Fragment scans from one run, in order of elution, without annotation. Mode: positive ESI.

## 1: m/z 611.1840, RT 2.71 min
139.041  7% | 153.019  13% | 163.043  6% | 175.107  20% | 204.985  5% | 250.105  13% | 262.112  11% | 263.052  13%
287.054  12% | 303.049  100% | 304.054  21% | 318.064  6% | 325.053  5% | 363.044  10% | 443.093  6% | 481.092  6%
535.117  6% | 570.174  7%

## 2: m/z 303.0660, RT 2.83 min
111.009  5% | 137.024  3% | 139.039  16% | 151.039  7% | 153.019  36% | 153.056  6% | 161.027  4% | 163.037  3%
165.022  4% | 177.054  4% | 179.035  100% | 180.037  11% | 203.034  13% | 223.945  3% | 229.048  3% | 269.042  4%
287.055  18%

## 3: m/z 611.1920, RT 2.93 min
139.041  22% | 284.951  24% | 289.069  18% | 291.053  8% | 301.955  11% | 303.050  100% | 304.057  11% | 343.995  12%
344.970  9% | 400.137  7% | 404.001  28% | 405.012  18% | 422.010  12% | 435.997  8% | 464.132  14% | 495.017  7%
496.009  41% | 574.022  10%

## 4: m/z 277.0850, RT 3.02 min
139.040  100% | 140.043  7% | 151.039  8% | 163.039  5% | 203.070  6% | 203.127  3% | 215.071  5% | 231.066  20%
232.068  3% | 241.053  2% | 259.061  10%

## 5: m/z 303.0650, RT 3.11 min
111.077  17% | 123.048  12% | 139.042  100% | 149.026  11% | 151.041  16% | 153.022  28% | 165.021  21% | 165.088  25%
187.985  12% | 195.096  20% | 223.945  18% | 229.079  11% | 244.074  14% | 246.087  14% | 259.059  25% | 261.077  18%
285.085  21% | 287.051  21%

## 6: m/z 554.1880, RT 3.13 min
153.018  3% | 205.049  9% | 250.108  100% | 251.111  16% | 262.108  17% | 263.111  2% | 264.087  3% | 273.075  5%
282.095  6% | 339.082  2% | 384.142  14% | 385.148  3% | 416.128  5%

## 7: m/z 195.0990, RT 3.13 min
71.952  3% | 72.938  11% | 98.070  2% | 107.086  3% | 110.073  7% | 113.964  35% | 114.965  2% | 118.926  3%
121.098  3% | 125.097  3% | 133.948  4% | 135.045  4% | 137.132  4% | 138.067  100% | 139.070  9% | 165.089  76%
166.090  7% | 177.163  12%

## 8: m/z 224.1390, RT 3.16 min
79.021  8% | 79.055  12% | 91.054  4% | 93.071  33% | 94.076  5% | 97.970  13% | 101.950  8% | 119.049  6%
121.066  28% | 135.064  5% | 141.958  9% | 153.001  5% | 165.056  100% | 166.059  11% | 167.038  14% | 173.078  4%
206.086  6% | 211.063  5%

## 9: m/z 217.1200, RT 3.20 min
111.045  6% | 134.957  13% | 139.001  3% | 155.070  15% | 173.080  10% | 177.092  100% | 178.948  6% | 189.092  3%

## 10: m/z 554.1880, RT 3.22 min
123.044  5% | 217.049  4% | 250.107  14% | 262.107  100% | 263.110  17% | 264.112  3% | 311.084  2% | 339.086  10%
384.144  23% | 385.146  5%

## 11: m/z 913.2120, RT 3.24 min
123.045  100% | 139.039  37% | 151.042  20% | 163.040  11% | 167.034  15% | 273.076  35% | 285.076  43% | 289.071  29%
301.071  52% | 302.075  10% | 423.103  16% | 439.102  29% | 455.101  16% | 457.112  18% | 459.093  11% | 471.092  24%
593.127  10% | 609.129  13%

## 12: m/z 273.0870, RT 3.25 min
123.044  100% | 124.050  9% | 133.949  10% | 135.045  8% | 139.039  14% | 147.043  16% | 149.944  11% | 150.951  31%
153.021  14% | 163.041  7% | 165.938  32% | 179.936  31% | 189.056  11% | 193.933  6% | 195.938  54% | 197.935  9%
231.061  5% | 255.067  11%

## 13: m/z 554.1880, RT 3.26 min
205.050  9% | 250.107  100% | 251.111  15% | 262.108  16% | 263.111  3% | 384.144  12% | 385.147  3%

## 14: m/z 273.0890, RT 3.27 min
107.050  11% | 121.067  13% | 123.044  68% | 133.948  9% | 139.040  39% | 147.045  17% | 149.941  17% | 150.951  49%
153.018  28% | 163.039  11% | 165.938  49% | 175.110  14% | 179.936  44% | 194.922  9% | 195.936  100% | 197.942  30%
227.961  12% | 255.064  8%

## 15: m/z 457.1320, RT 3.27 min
123.045  100% | 124.050  7% | 139.040  92% | 140.044  10% | 147.043  3% | 147.118  2% | 151.040  17% | 152.043  4%
153.019  7% | 167.034  56% | 168.039  3% | 273.046  3% | 273.074  22% | 291.083  4%

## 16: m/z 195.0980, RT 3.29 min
71.952  4% | 72.937  11% | 93.070  5% | 105.072  3% | 107.086  25% | 110.073  5% | 113.964  38% | 133.102  28%
134.106  4% | 135.045  4% | 135.117  46% | 136.120  5% | 137.096  4% | 138.067  84% | 139.071  5% | 161.097  33%
179.107  100% | 180.111  10%

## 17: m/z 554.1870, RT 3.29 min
205.049  13% | 250.108  100% | 251.109  20% | 262.109  21% | 263.106  4% | 339.087  2% | 357.085  2% | 384.141  17%
385.153  4%

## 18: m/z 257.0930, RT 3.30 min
107.048  10% | 118.922  3% | 133.105  3% | 134.957  18% | 135.960  3% | 136.931  13% | 136.949  3% | 176.960  3%
178.946  32% | 179.965  21% | 195.093  2% | 213.053  2% | 216.979  8% | 219.099  100% | 220.100  3% | 240.134  3%
257.094  4%

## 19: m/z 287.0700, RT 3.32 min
111.007  6% | 123.048  10% | 139.039  100% | 140.040  9% | 147.048  6% | 151.041  7% | 153.018  22% | 163.040  32%
168.918  9% | 170.918  6% | 179.036  4% | 205.047  13% | 206.942  6% | 207.076  4% | 231.067  10% | 249.977  4%
269.067  4% | 271.059  6%

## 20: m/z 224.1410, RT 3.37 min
60.082  5% | 79.054  11% | 93.070  36% | 94.076  6% | 97.970  16% | 101.949  13% | 119.051  4% | 121.064  26%
131.046  3% | 137.965  3% | 141.960  11% | 145.020  4% | 165.055  100% | 166.058  9% | 167.070  22% | 177.055  7%
185.113  7% | 209.071  4%

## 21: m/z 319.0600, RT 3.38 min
123.045  17% | 139.040  6% | 147.045  20% | 153.020  3% | 165.023  5% | 165.056  18% | 167.034  100% | 168.040  11%
179.030  4% | 179.037  8% | 197.045  5% | 209.046  6% | 241.999  3% | 243.039  3% | 263.058  4% | 301.070  6%
301.118  3% | 303.051  3%

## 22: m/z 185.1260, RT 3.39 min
83.088  62% | 84.962  38% | 88.021  100% | 91.056  32% | 97.100  90% | 98.965  34% | 99.967  82% | 102.993  36%
125.026  75% | 129.071  47% | 143.959  44% | 143.986  59% | 145.030  88% | 145.951  39% | 146.059  35% | 157.066  35%
159.034  63% | 159.087  34%

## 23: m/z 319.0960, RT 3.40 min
119.049  2% | 123.045  10% | 139.039  2% | 147.045  18% | 165.017  2% | 165.055  15% | 167.034  100% | 167.068  2%
168.039  8% | 179.036  6% | 197.043  4% | 225.022  4% | 227.062  2% | 238.032  2% | 243.031  7% | 279.054  4%
301.067  3% | 303.032  7%

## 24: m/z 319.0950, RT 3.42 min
131.051  35% | 139.039  16% | 139.049  9% | 147.044  25% | 151.036  13% | 153.019  12% | 163.044  13% | 163.072  12%
165.053  9% | 167.034  100% | 225.021  11% | 238.027  8% | 240.932  10% | 243.034  14% | 279.055  10% | 280.085  9%
295.154  9% | 303.042  19%

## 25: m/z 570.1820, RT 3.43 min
139.039  4% | 147.045  3% | 153.018  3% | 205.049  16% | 217.056  4% | 238.104  3% | 250.107  100% | 251.112  15%
252.113  3% | 262.109  70% | 263.110  14% | 264.111  3% | 327.090  5% | 355.082  5% | 385.169  3% | 400.138  19%
401.133  4% | 401.150  4%

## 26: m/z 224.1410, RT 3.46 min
58.065  6% | 79.054  5% | 91.056  4% | 93.070  35% | 97.970  17% | 101.950  17% | 119.049  6% | 121.066  21%
122.071  4% | 126.008  5% | 128.008  3% | 141.960  8% | 142.976  3% | 165.056  100% | 166.059  10% | 166.069  3%
167.066  3% | 182.964  3%

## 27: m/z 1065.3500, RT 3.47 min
85.029  7% | 129.055  4% | 145.050  12% | 147.045  35% | 147.066  5% | 163.061  6% | 165.056  3% | 273.096  3%
291.088  15% | 293.100  3% | 303.050  14% | 309.097  100% | 310.101  18% | 449.108  42% | 450.111  9% | 455.153  11%
456.156  3% | 617.205  3%

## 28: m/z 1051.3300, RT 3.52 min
85.030  3% | 129.056  4% | 145.050  8% | 147.045  38% | 148.047  4% | 163.060  4% | 165.054  4% | 279.086  9%
279.108  4% | 291.086  9% | 303.049  44% | 304.055  7% | 309.097  100% | 310.100  16% | 311.105  3% | 441.139  16%
442.143  4% | 455.156  7%

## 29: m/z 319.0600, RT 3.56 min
95.007  93% | 107.922  66% | 153.935  58% | 163.039  49% | 163.069  75% | 181.050  50% | 191.015  48% | 192.114  53%
199.075  49% | 202.903  52% | 208.978  50% | 237.010  64% | 240.937  100% | 245.044  67% | 250.077  56% | 257.052  87%
282.273  90% | 289.086  57%

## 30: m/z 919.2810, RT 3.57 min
85.029  9% | 127.039  7% | 129.057  5% | 145.051  18% | 147.045  44% | 148.047  4% | 163.060  7% | 165.055  4%
255.086  3% | 273.095  4% | 291.085  14% | 292.091  4% | 293.102  3% | 303.050  41% | 304.053  8% | 309.098  100%
310.101  17% | 455.154  8%

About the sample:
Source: Camellia sinensis
Material: green tea
Dataset: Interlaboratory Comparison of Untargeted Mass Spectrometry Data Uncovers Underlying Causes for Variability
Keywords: natural products, green tea, comparison
